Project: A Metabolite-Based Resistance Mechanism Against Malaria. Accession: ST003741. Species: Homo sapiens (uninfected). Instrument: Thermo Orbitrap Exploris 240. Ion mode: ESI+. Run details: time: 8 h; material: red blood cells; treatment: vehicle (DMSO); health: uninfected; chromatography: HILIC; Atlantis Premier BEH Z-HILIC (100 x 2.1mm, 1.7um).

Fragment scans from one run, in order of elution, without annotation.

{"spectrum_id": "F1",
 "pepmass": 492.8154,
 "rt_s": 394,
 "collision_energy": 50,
 "data": {"73.8953": 708, "94.5292": 1000, "118.9259": 871, "129.7296": 686, "166.3431": 683, "391.6248": 700, "423.1266": 705}}

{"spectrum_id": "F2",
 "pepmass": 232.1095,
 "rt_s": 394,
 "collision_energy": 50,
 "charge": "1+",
 "data": {"122.7438": 69, "176.9376": 73, "232.1094": 1000}}

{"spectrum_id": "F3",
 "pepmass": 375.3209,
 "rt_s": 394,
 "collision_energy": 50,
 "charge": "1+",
 "data": {"61.6302": 817, "61.7558": 827, "166.7554": 816, "226.9995": 1000}}

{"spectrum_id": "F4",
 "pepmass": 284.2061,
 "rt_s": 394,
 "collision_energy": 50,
 "data": {"78.5876": 862, "84.8427": 906, "92.2563": 914, "96.8044": 948, "156.9559": 921, "240.0997": 797, "247.4902": 1000}}

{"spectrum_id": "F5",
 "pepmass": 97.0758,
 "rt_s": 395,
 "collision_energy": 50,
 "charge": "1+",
 "data": {"70.0646": 68, "97.0759": 1000}}

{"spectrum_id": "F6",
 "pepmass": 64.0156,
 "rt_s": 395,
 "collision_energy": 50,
 "data": {"45.4821": 1000}}

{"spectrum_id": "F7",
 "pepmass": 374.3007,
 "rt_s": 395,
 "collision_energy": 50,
 "data": {"50.6436": 817, "71.1157": 1000, "77.4133": 888, "103.0465": 905, "271.0536": 903}}

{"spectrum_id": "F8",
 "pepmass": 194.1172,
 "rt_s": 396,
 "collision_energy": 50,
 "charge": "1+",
 "data": {"58.0650": 353, "107.0493": 238, "108.9156": 60, "135.0441": 1000, "194.1175": 739}}

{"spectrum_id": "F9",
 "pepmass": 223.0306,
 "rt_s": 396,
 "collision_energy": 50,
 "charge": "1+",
 "data": {"94.9799": 259, "119.9919": 294, "163.0093": 1000, "223.0317": 634}}

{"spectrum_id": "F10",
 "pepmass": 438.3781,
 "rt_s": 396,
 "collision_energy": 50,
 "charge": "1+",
 "data": {"50.0783": 705, "89.0595": 1000, "93.6438": 688, "94.3689": 809, "118.6320": 700, "161.5812": 706}}

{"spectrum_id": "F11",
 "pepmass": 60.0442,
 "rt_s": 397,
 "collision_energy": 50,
 "data": {"42.0338": 27, "43.0178": 351, "45.0334": 9, "57.8526": 10, "60.0443": 1000}}

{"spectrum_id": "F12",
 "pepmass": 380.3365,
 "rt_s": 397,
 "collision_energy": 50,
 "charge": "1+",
 "data": {"56.8738": 771, "85.2717": 820, "112.5702": 1000, "297.9973": 792}}
